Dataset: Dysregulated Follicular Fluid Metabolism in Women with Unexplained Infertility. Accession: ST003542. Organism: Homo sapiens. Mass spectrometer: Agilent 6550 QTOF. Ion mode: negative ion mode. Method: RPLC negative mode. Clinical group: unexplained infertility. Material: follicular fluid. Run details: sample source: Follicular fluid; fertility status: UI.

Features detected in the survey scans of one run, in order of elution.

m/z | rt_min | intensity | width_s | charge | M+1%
296.9464 | 20.13 | 5.6e2 | 18 | - | -
256.7641 | 20.13 | 4.9e2 | 9 | - | -
202.9917 | 20.13 | 3.2e2 | 10 | - | -
216.9865 | 20.15 | 6.7e2 | 18 | - | -
214.9220 | 20.15 | 6.1e2 | 11 | - | -
148.9458 | 20.15 | 4.7e2 | 41 | - | -
228.9863 | 20.15 | 4.4e2 | 15 | - | -
204.9852 | 20.16 | 8.8e2 | 58 | - | -
162.9971 | 20.16 | 8.3e2 | 19 | - | -
168.9883 | 20.18 | 6.2e2 | 37 | - | -
204.9533 | 20.18 | 6.1e2 | 13 | - | -
186.9958 | 20.18 | 5.2e2 | 16 | - | -
308.9929 | 20.18 | 4.4e2 | 29 | - | -
276.9880 | 20.18 | 3.9e2 | 10 | - | -
202.9132 | 20.18 | 3.6e2 | 6 | - | -
206.9993 | 20.18 | 3.6e2 | 12 | - | -
180.9696 | 20.20 | 9.7e2 | 61 | - | -
182.9825 | 20.20 | 5.5e2 | 18 | - | -
216.9179 | 20.20 | 5.4e2 | 16 | - | -
200.9555 | 20.20 | 4.8e2 | 14 | - | -
143.8631 | 20.20 | 4.3e2 | 13 | - | -
136.9112 | 20.20 | 4.1e2 | 7 | - | -
136.8603 | 20.21 | 6.7e2 | 40 | - | -
230.9003 | 20.21 | 4.3e2 | 17 | - | -
190.9920 | 20.21 | 2.8e2 | 8 | - | -
138.9152 | 20.23 | 8.3e2 | 15 | - | -
158.9175 | 20.23 | 8.1e2 | 16 | - | -
332.9100 | 20.23 | 5.8e2 | 15 | - | -
278.9366 | 20.23 | 5.1e2 | 11 | - | -
282.9955 | 20.23 | 3.3e2 | 11 | - | -
229.8703 | 20.23 | 3.1e2 | 11 | - | -
212.9660 | 20.23 | 3.0e2 | 12 | - | -
176.8331 | 20.25 | 7.9e2 | 80 | - | -
192.8809 | 20.25 | 4.8e2 | 20 | - | -
310.9087 | 20.25 | 4.5e2 | 26 | - | -
182.8545 | 20.25 | 3.6e2 | 13 | - | -
177.8415 | 20.26 | 7.1e2 | 49 | - | -
218.9843 | 20.26 | 6.9e2 | 45 | - | -
220.9798 | 20.26 | 6.1e2 | 41 | - | -
154.9452 | 20.30 | 1.5e3 | 14 | - | -
252.8917 | 20.30 | 4.8e2 | 29 | - | -
166.9893 | 20.30 | 4.6e2 | 35 | - | -
254.9832 | 20.30 | 4.6e2 | 7 | - | -
258.9759 | 20.30 | 4.2e2 | 12 | - | -
202.9566 | 20.33 | 7.5e2 | 65 | - | -
228.9565 | 20.33 | 6.5e2 | 10 | - | -
356.9126 | 20.33 | 5.5e2 | 46 | - | -
135.8919 | 20.33 | 5.4e2 | 90 | - | -
194.9859 | 20.33 | 4.9e2 | 13 | - | -
252.9884 | 20.33 | 4.6e2 | 10 | - | -
178.8525 | 20.33 | 4.1e2 | 8 | - | -
258.9974 | 20.35 | 4.4e2 | 13 | - | -
279.2285 | 20.35 | 3.6e2 | 9 | - | -
236.9748 | 20.37 | 4.2e2 | 11 | - | -
208.9788 | 20.37 | 3.6e2 | 23 | - | -
246.9225 | 20.38 | 1.0e3 | 8 | - | -
228.9533 | 20.38 | 6.4e2 | 18 | - | -
141.8643 | 20.38 | 5.7e2 | 10 | - | -
202.7990 | 20.38 | 5.4e2 | 13 | - | -
261.8097 | 20.38 | 4.0e2 | 16 | - | -
373.0021 | 20.38 | 3.1e2 | 7 | - | -
232.9226 | 20.40 | 9.0e2 | 18 | - | -
242.9816 | 20.40 | 8.9e2 | 69 | - | -
234.7952 | 20.40 | 3.2e2 | 11 | - | -
115.9176 | 20.42 | 7.0e2 | 21 | - | -
120.9345 | 20.42 | 5.6e2 | 27 | - | -
224.9923 | 20.42 | 5.4e2 | 42 | - | -
148.9442 | 20.42 | 5.4e2 | 13 | - | -
208.8410 | 20.42 | 4.8e2 | 14 | - | -
209.8268 | 20.42 | 3.8e2 | 9 | - | -
128.9909 | 20.42 | 2.4e2 | 6 | - | -
194.9238 | 20.43 | 7.6e2 | 24 | - | -
154.9883 | 20.43 | 7.5e2 | 51 | - | -
286.8742 | 20.43 | 4.9e2 | 9 | - | -
176.9940 | 20.43 | 2.6e2 | 10 | - | -
302.9851 | 20.43 | 2.5e2 | 6 | - | -
129.8895 | 20.45 | 1.1e3 | 63 | - | -
252.9382 | 20.45 | 8.5e2 | 29 | - | -
196.9403 | 20.45 | 4.7e2 | 23 | - | -
288.8712 | 20.45 | 3.5e2 | 7 | - | -
172.8346 | 20.48 | 1.6e3 | 13 | - | -
268.9828 | 20.48 | 5.8e2 | 12 | - | -
186.9925 | 20.48 | 4.9e2 | 7 | - | -
165.8311 | 20.48 | 4.8e2 | 18 | - | -
210.9964 | 20.48 | 4.4e2 | 12 | - | -
124.8881 | 20.48 | 4.4e2 | 47 | - | -
270.9781 | 20.48 | 3.8e2 | 21 | - | -
256.9516 | 20.50 | 5.9e2 | 32 | - | -
185.8709 | 20.50 | 5.7e2 | 18 | - | -
114.9301 | 20.50 | 4.8e2 | 51 | - | -
322.7349 | 20.50 | 3.2e2 | 30 | - | -
194.9022 | 20.52 | 6.6e2 | 15 | - | -
210.9286 | 20.52 | 5.8e2 | 17 | - | -
280.9779 | 20.52 | 4.4e2 | 21 | - | -
240.9863 | 20.52 | 4.0e2 | 6 | - | -
154.9417 | 20.53 | 1.1e3 | 8 | - | -
272.9021 | 20.53 | 6.8e2 | 50 | - | -
222.9198 | 20.53 | 5.9e2 | 13 | - | -
320.7371 | 20.53 | 5.2e2 | 35 | - | -
130.9615 | 20.53 | 4.9e2 | 9 | - | -
334.9902 | 20.53 | 3.8e2 | 13 | - | -
154.9564 | 20.55 | 1.0e3 | 8 | - | -
232.9202 | 20.55 | 8.2e2 | 10 | - | -
157.9026 | 20.55 | 5.6e2 | 29 | - | -
186.8686 | 20.57 | 7.6e2 | 28 | - | -
202.7954 | 20.57 | 4.8e2 | 11 | - | -
252.9864 | 20.57 | 4.4e2 | 11 | - | -
257.9224 | 20.57 | 3.9e2 | 7 | - | -
229.8693 | 20.57 | 3.6e2 | 12 | - | -
246.9930 | 20.60 | 4.4e2 | 7 | - | -
212.9667 | 20.60 | 4.4e2 | 12 | - | -
186.9958 | 20.60 | 3.7e2 | 7 | - | -
236.8937 | 20.62 | 4.8e2 | 16 | - | -
144.9885 | 20.64 | 5.4e2 | 13 | - | -
226.9893 | 20.64 | 5.3e2 | 33 | - | -
232.9805 | 20.64 | 5.2e2 | 35 | - | -
254.9840 | 20.64 | 4.7e2 | 25 | - | -
372.9271 | 20.64 | 3.8e2 | 10 | - | -
154.9496 | 20.65 | 1.2e3 | 19 | - | -
217.8453 | 20.65 | 8.7e2 | 60 | - | -
260.9212 | 20.65 | 4.1e2 | 24 | - | -
258.8142 | 20.69 | 6.0e2 | 19 | - | -
103.9170 | 20.69 | 5.0e2 | 39 | - | -
236.9814 | 20.69 | 4.3e2 | 12 | - | -
194.9839 | 20.69 | 4.2e2 | 28 | - | -
175.8369 | 20.69 | 3.7e2 | 12 | - | -
136.8877 | 20.71 | 1.2e3 | 117 | - | -
202.7991 | 20.71 | 5.2e2 | 31 | - | -
181.8939 | 20.71 | 4.2e2 | 21 | - | -
158.9765 | 20.71 | 4.0e2 | 14 | - | -
256.9979 | 20.71 | 2.6e2 | 7 | - | -
268.9075 | 20.74 | 6.3e2 | 26 | - | -
250.8985 | 20.74 | 5.9e2 | 9 | - | -
179.8536 | 20.74 | 5.1e2 | 22 | - | -
317.8253 | 20.74 | 3.7e2 | 32 | - | -
258.9158 | 20.76 | 1.4e3 | 174 | - | -
278.9358 | 20.76 | 3.6e2 | 26 | - | -
191.8130 | 20.76 | 2.9e2 | 11 | - | -
202.8253 | 20.78 | 5.3e2 | 19 | - | -
216.9183 | 20.78 | 5.1e2 | 66 | - | -
257.9190 | 20.78 | 3.8e2 | 15 | - | -
252.9363 | 20.79 | 6.3e2 | 12 | - | -
246.9204 | 20.79 | 5.3e2 | 29 | - | -
210.9447 | 20.79 | 4.9e2 | 19 | - | -
143.8618 | 20.79 | 4.7e2 | 18 | - | -
142.9133 | 20.79 | 4.7e2 | 10 | - | -
182.8552 | 20.79 | 3.8e2 | 11 | - | -
150.9440 | 20.79 | 3.5e2 | 15 | - | -
196.9388 | 20.79 | 3.1e2 | 10 | - | -
254.7647 | 20.81 | 4.8e2 | 19 | - | -
136.8602 | 20.81 | 4.6e2 | 20 | - | -
208.9781 | 20.81 | 2.9e2 | 20 | - | -
102.9542 | 20.81 | 2.7e2 | 8 | - | -
154.9449 | 20.83 | 1.2e3 | 12 | - | -
246.9238 | 20.83 | 5.7e2 | 17 | - | -
171.0157 | 20.83 | 5.4e2 | 28 | - | -
140.9510 | 20.83 | 4.7e2 | 4 | - | -
210.8355 | 20.83 | 4.0e2 | 8 | - | -
317.0030 | 20.83 | 3.3e2 | 7 | - | -
178.9740 | 20.84 | 1.1e3 | 47 | - | -
159.8418 | 20.84 | 9.3e2 | 138 | - | -
159.8551 | 20.84 | 6.7e2 | 20 | - | -
224.9887 | 20.84 | 4.7e2 | 6 | - | -
178.8531 | 20.84 | 3.4e2 | 16 | - | -
340.9971 | 20.84 | 3.3e2 | 10 | - | -
248.9903 | 20.84 | 3.1e2 | 21 | - | -
264.7779 | 20.88 | 9.0e2 | 23 | - | -
192.8822 | 20.88 | 6.4e2 | 42 | - | -
214.9894 | 20.88 | 5.7e2 | 15 | - | -
206.9846 | 20.88 | 3.1e2 | 15 | - | -
186.9950 | 20.89 | 5.2e2 | 14 | - | -
263.8440 | 20.89 | 4.1e2 | 10 | - | -
178.8332 | 20.89 | 3.1e2 | 11 | - | -
164.9934 | 20.89 | 3.1e2 | 11 | - | -
178.9887 | 20.91 | 5.7e2 | 10 | - | -
268.9801 | 20.91 | 4.1e2 | 14 | - | -
272.9903 | 20.91 | 4.0e2 | 10 | - | -
242.9820 | 20.93 | 7.1e2 | 5 | - | -
254.9813 | 20.93 | 5.9e2 | 29 | - | -
185.8703 | 20.93 | 5.7e2 | 19 | - | -
170.8819 | 20.93 | 5.6e2 | 15 | - | -
296.9455 | 20.93 | 4.7e2 | 18 | - | -
212.8517 | 20.93 | 4.0e2 | 17 | - | -
234.9277 | 20.94 | 1.4e3 | 5 | - | -
194.9223 | 20.94 | 8.8e2 | 21 | - | -
158.9167 | 20.94 | 7.0e2 | 36 | - | -
134.9141 | 20.94 | 5.5e2 | 19 | - | -
180.8516 | 20.94 | 4.7e2 | 11 | - | -
236.9868 | 20.94 | 4.4e2 | 8 | - | -
190.9889 | 20.94 | 2.8e2 | 9 | - | -
222.9196 | 20.96 | 7.2e2 | 23 | - | -
252.9387 | 20.96 | 7.0e2 | 15 | - | -
157.9035 | 20.96 | 5.1e2 | 27 | - | -
142.9887 | 20.98 | 5.3e2 | 90 | - | -
188.9057 | 20.98 | 2.9e2 | 12 | - | -
222.8391 | 20.99 | 6.6e2 | 34 | - | -
256.8195 | 20.99 | 5.6e2 | 13 | - | -
315.8271 | 20.99 | 4.9e2 | 57 | - | -
154.9868 | 20.99 | 4.3e2 | 9 | - | -
137.0211 | 20.99 | 4.3e2 | 22 | - | -
196.9373 | 20.99 | 4.0e2 | 11 | - | -
270.7931 | 21.01 | 7.1e2 | 106 | - | -
141.8655 | 21.01 | 5.2e2 | 6 | - | -
228.9860 | 21.01 | 4.8e2 | 22 | - | -
134.8639 | 21.03 | 1.4e3 | 21 | - | -
296.9048 | 21.03 | 5.8e2 | 15 | - | -
261.8094 | 21.03 | 5.7e2 | 50 | - | -
209.8290 | 21.03 | 5.2e2 | 39 | - | -
212.8902 | 21.03 | 5.1e2 | 9 | - | -
140.9523 | 21.03 | 4.7e2 | 10 | - | -
146.9819 | 21.03 | 4.4e2 | 12 | - | -
120.9347 | 21.04 | 5.5e2 | 54 | - | -
126.9996 | 21.04 | 4.2e2 | 26 | - | -
198.9966 | 21.04 | 3.6e2 | 18 | - | -
154.9441 | 21.08 | 1.0e3 | 7 | - | -
260.7771 | 21.08 | 5.9e2 | 11 | - | -
236.8935 | 21.08 | 5.2e2 | 16 | - | -
258.8183 | 21.08 | 5.1e2 | 11 | - | -
176.9928 | 21.08 | 4.7e2 | 21 | - | -
256.9477 | 21.08 | 4.2e2 | 27 | - | -
192.9853 | 21.10 | 9.9e2 | 38 | - | -
266.7960 | 21.10 | 7.8e2 | 28 | - | -
214.9196 | 21.10 | 5.0e2 | 15 | - | -
133.8836 | 21.10 | 4.8e2 | 52 | - | -
148.9459 | 21.10 | 4.4e2 | 41 | - | -
166.9895 | 21.10 | 4.3e2 | 11 | - | -
262.9886 | 21.11 | 4.6e2 | 41 | - | -
173.8387 | 21.11 | 3.8e2 | 15 | - | -
206.8190 | 21.11 | 3.6e2 | 8 | - | -
323.0109 | 21.11 | 3.3e2 | 13 | - | -
185.8733 | 21.13 | 7.7e2 | 9 | - | -
179.8541 | 21.13 | 4.5e2 | 14 | - | -
190.8861 | 21.13 | 4.5e2 | 14 | - | -
310.9082 | 21.13 | 3.6e2 | 17 | - | -
230.9811 | 21.15 | 9.3e2 | 36 | - | -
262.7758 | 21.15 | 9.0e2 | 16 | - | -
177.8414 | 21.15 | 7.2e2 | 21 | - | -
115.9168 | 21.15 | 6.1e2 | 35 | - | -
348.8770 | 21.15 | 4.3e2 | 6 | - | -
250.9920 | 21.15 | 4.2e2 | 29 | - | -
267.8429 | 21.15 | 3.7e2 | 14 | - | -
340.9949 | 21.15 | 3.4e2 | 8 | - | -
160.9119 | 21.16 | 9.5e2 | 88 | - | -
210.8382 | 21.16 | 5.8e2 | 31 | - | -
356.9134 | 21.16 | 5.4e2 | 81 | - | -
128.9922 | 21.16 | 4.4e2 | 13 | - | -
266.7900 | 21.16 | 4.2e2 | 10 | - | -
278.9373 | 21.16 | 4.2e2 | 12 | - | -
182.8549 | 21.16 | 3.8e2 | 21 | - | -
179.8378 | 21.18 | 7.2e2 | 17 | - | -
279.8519 | 21.18 | 4.6e2 | 48 | - | -
274.9863 | 21.18 | 4.3e2 | 5 | - | -
102.9534 | 21.18 | 4.1e2 | 8 | - | -
238.8906 | 21.18 | 3.3e2 | 17 | - | -
190.9911 | 21.20 | 3.9e2 | 13 | - | -
171.0167 | 21.21 | 5.9e2 | 9 | - | -
292.9781 | 21.21 | 3.4e2 | 16 | - | -
260.7818 | 21.23 | 7.7e2 | 9 | - | -
162.9962 | 21.23 | 5.9e2 | 79 | - | -
214.9218 | 21.23 | 5.7e2 | 21 | - | -
254.7651 | 21.23 | 4.9e2 | 27 | - | -
268.9802 | 21.23 | 4.6e2 | 10 | - | -
234.7950 | 21.23 | 2.9e2 | 8 | - | -
266.7938 | 21.25 | 5.8e2 | 11 | - | -
134.8625 | 21.28 | 1.1e3 | 9 | - | -
180.9691 | 21.28 | 1.0e3 | 23 | - | -
121.0263 | 21.28 | 5.1e2 | 11 | - | -
300.9855 | 21.28 | 4.9e2 | 25 | - | -
186.9948 | 21.28 | 4.9e2 | 8 | - | -
286.8731 | 21.28 | 4.4e2 | 9 | - | -
242.9795 | 21.30 | 7.3e2 | 15 | - | -
170.9842 | 21.30 | 6.8e2 | 28 | - | -
226.9906 | 21.30 | 3.8e2 | 12 | - | -
196.9803 | 21.30 | 3.7e2 | 12 | - | -
202.9903 | 21.30 | 3.6e2 | 20 | - | -
258.8140 | 21.31 | 8.2e2 | 14 | - | -
176.8319 | 21.31 | 7.2e2 | 37 | - | -
296.9024 | 21.31 | 6.6e2 | 9 | - | -
202.8242 | 21.31 | 6.4e2 | 17 | - | -
268.9067 | 21.31 | 6.3e2 | 7 | - | -
117.9226 | 21.31 | 5.6e2 | 10 | - | -
124.8873 | 21.31 | 3.3e2 | 10 | - | -
209.0006 | 21.31 | 3.3e2 | 15 | - | -
358.9901 | 21.31 | 3.2e2 | 9 | - | -
177.8392 | 21.33 | 7.2e2 | 14 | - | -
228.9525 | 21.33 | 6.0e2 | 15 | - | -
306.9323 | 21.33 | 5.6e2 | 26 | - | -
190.8886 | 21.33 | 5.3e2 | 32 | - | -
209.8292 | 21.33 | 4.2e2 | 18 | - | -
196.9350 | 21.33 | 2.9e2 | 8 | - | -
294.9790 | 21.33 | 2.8e2 | 11 | - | -
232.9185 | 21.35 | 8.7e2 | 9 | - | -
266.9803 | 21.35 | 6.6e2 | 9 | - | -
252.8936 | 21.35 | 5.7e2 | 14 | - | -
236.8927 | 21.35 | 5.1e2 | 8 | - | -
224.9921 | 21.35 | 4.8e2 | 71 | - | -
407.8970 | 21.35 | 3.6e2 | 17 | - | -
192.9831 | 21.36 | 9.8e2 | 6 | - | -
177.8554 | 21.36 | 5.1e2 | 8 | - | -
260.9254 | 21.36 | 4.6e2 | 15 | - | -
144.9421 | 21.36 | 4.0e2 | 7 | - | -
154.9434 | 21.38 | 1.4e3 | 19 | - | -
232.9811 | 21.38 | 4.1e2 | 32 | - | -
208.8382 | 21.38 | 3.7e2 | 6 | - | -
180.9850 | 21.40 | 1.0e3 | 70 | - | -
312.9051 | 21.40 | 6.5e2 | 83 | - | -
254.9813 | 21.40 | 5.0e2 | 9 | - | -
202.7953 | 21.40 | 4.9e2 | 14 | - | -
331.9122 | 21.41 | 6.8e2 | 13 | - | -
202.9121 | 21.41 | 4.7e2 | 17 | - | -
212.8883 | 21.41 | 4.5e2 | 16 | - | -
235.9270 | 21.41 | 2.7e2 | 11 | - | -
268.9799 | 21.43 | 5.1e2 | 6 | - | -
206.8646 | 21.43 | 2.6e2 | 6 | - | -
210.9448 | 21.46 | 8.1e2 | 56 | - | -
266.7966 | 21.46 | 7.1e2 | 5 | - | -
268.9094 | 21.46 | 5.3e2 | 24 | - | -
186.9924 | 21.46 | 4.4e2 | 10 | - | -
263.8444 | 21.46 | 3.7e2 | 17 | - | -
262.9875 | 21.46 | 3.7e2 | 14 | - | -
296.9000 | 21.48 | 6.8e2 | 10 | - | -
280.9792 | 21.48 | 6.6e2 | 40 | - | -
128.9934 | 21.48 | 4.8e2 | 32 | - | -
202.8216 | 21.48 | 4.5e2 | 11 | - | -
230.8502 | 21.48 | 3.9e2 | 11 | - | -
142.9134 | 21.48 | 3.7e2 | 22 | - | -
176.9946 | 21.48 | 3.7e2 | 7 | - | -
288.8684 | 21.48 | 3.5e2 | 10 | - | -
143.8848 | 21.50 | 1.0e3 | 10 | - | -
134.9142 | 21.50 | 5.8e2 | 40 | - | -
278.9356 | 21.50 | 5.0e2 | 43 | - | -
256.9484 | 21.50 | 4.9e2 | 25 | - | -
320.7371 | 21.50 | 4.6e2 | 27 | - | -
187.8689 | 21.50 | 4.3e2 | 13 | - | -
212.9918 | 21.50 | 3.6e2 | 11 | - | -
270.9761 | 21.50 | 3.4e2 | 8 | - | -
172.8359 | 21.51 | 2.1e3 | 105 | - | -
286.9879 | 21.51 | 4.1e2 | 7 | - | -
318.9760 | 21.51 | 3.2e2 | 10 | - | -
208.9299 | 21.53 | 1.5e3 | 167 | - | -
192.9850 | 21.53 | 9.7e2 | 23 | - | -
158.9471 | 21.53 | 7.0e2 | 27 | - | -
256.8179 | 21.53 | 6.7e2 | 45 | - | -
200.9541 | 21.53 | 5.0e2 | 15 | - | -
196.9401 | 21.53 | 4.7e2 | 11 | - | -
178.8540 | 21.53 | 4.1e2 | 13 | - | -
306.9944 | 21.53 | 3.8e2 | 12 | - | -
228.9859 | 21.55 | 6.2e2 | 12 | - | -
266.7939 | 21.55 | 6.0e2 | 8 | - | -
236.8921 | 21.55 | 3.9e2 | 9 | - | -
226.9899 | 21.55 | 3.7e2 | 14 | - | -
210.9939 | 21.55 | 2.6e2 | 13 | - | -
136.8601 | 21.56 | 8.9e2 | 11 | - | -
210.8378 | 21.56 | 5.7e2 | 36 | - | -
230.9835 | 21.56 | 5.7e2 | 10 | - | -
268.9055 | 21.56 | 5.0e2 | 14 | - | -
140.9509 | 21.56 | 4.7e2 | 26 | - | -
240.9870 | 21.56 | 4.5e2 | 10 | - | -
191.8113 | 21.56 | 3.7e2 | 10 | - | -
310.9092 | 21.56 | 3.2e2 | 12 | - | -
130.9217 | 21.58 | 7.4e2 | 18 | - | -
228.9569 | 21.58 | 6.3e2 | 18 | - | -
170.8793 | 21.58 | 5.8e2 | 6 | - | -
180.8519 | 21.58 | 4.4e2 | 24 | - | -
340.9979 | 21.58 | 4.0e2 | 28 | - | -
228.8498 | 21.58 | 3.3e2 | 12 | - | -
183.9095 | 21.58 | 2.6e2 | 9 | - | -
270.9052 | 21.60 | 1.5e3 | 12 | - | -
154.9561 | 21.60 | 1.1e3 | 13 | - | -
202.7981 | 21.60 | 5.8e2 | 6 | - | -
166.9917 | 21.60 | 4.9e2 | 12 | - | -
180.9722 | 21.61 | 9.4e2 | 9 | - | -
103.9159 | 21.61 | 3.0e2 | 16 | - | -
216.9855 | 21.63 | 7.6e2 | 27 | - | -
192.8805 | 21.63 | 6.3e2 | 22 | - | -
179.8364 | 21.63 | 5.9e2 | 18 | - | -
176.9153 | 21.63 | 4.9e2 | 7 | - | -
190.9903 | 21.63 | 4.1e2 | 9 | - | -
254.9823 | 21.67 | 6.8e2 | 18 | - | -
178.9880 | 21.67 | 4.8e2 | 12 | - | -
315.8296 | 21.67 | 3.7e2 | 11 | - | -
170.9846 | 21.68 | 6.1e2 | 35 | - | -
135.8915 | 21.68 | 6.0e2 | 86 | - | -
250.8980 | 21.68 | 5.4e2 | 43 | - | -
238.8902 | 21.68 | 4.2e2 | 16 | - | -
208.8412 | 21.68 | 3.7e2 | 22 | - | -
268.7914 | 21.70 | 9.7e2 | 7 | - | -
264.7755 | 21.70 | 8.9e2 | 59 | - | -
210.9268 | 21.70 | 5.8e2 | 13 | - | -
216.9176 | 21.70 | 5.3e2 | 13 | - | -
202.8234 | 21.72 | 5.2e2 | 51 | - | -
286.8743 | 21.72 | 4.9e2 | 8 | - | -
182.9813 | 21.72 | 4.8e2 | 14 | - | -
186.9897 | 21.72 | 4.4e2 | 8 | - | -
114.9295 | 21.72 | 4.1e2 | 18 | - | -
133.8829 | 21.72 | 3.8e2 | 14 | - | -
366.9975 | 21.72 | 2.6e2 | 14 | - | -
180.8555 | 21.73 | 5.4e2 | 44 | - | -
187.8688 | 21.73 | 5.0e2 | 10 | - | -
137.0208 | 21.73 | 3.9e2 | 17 | - | -
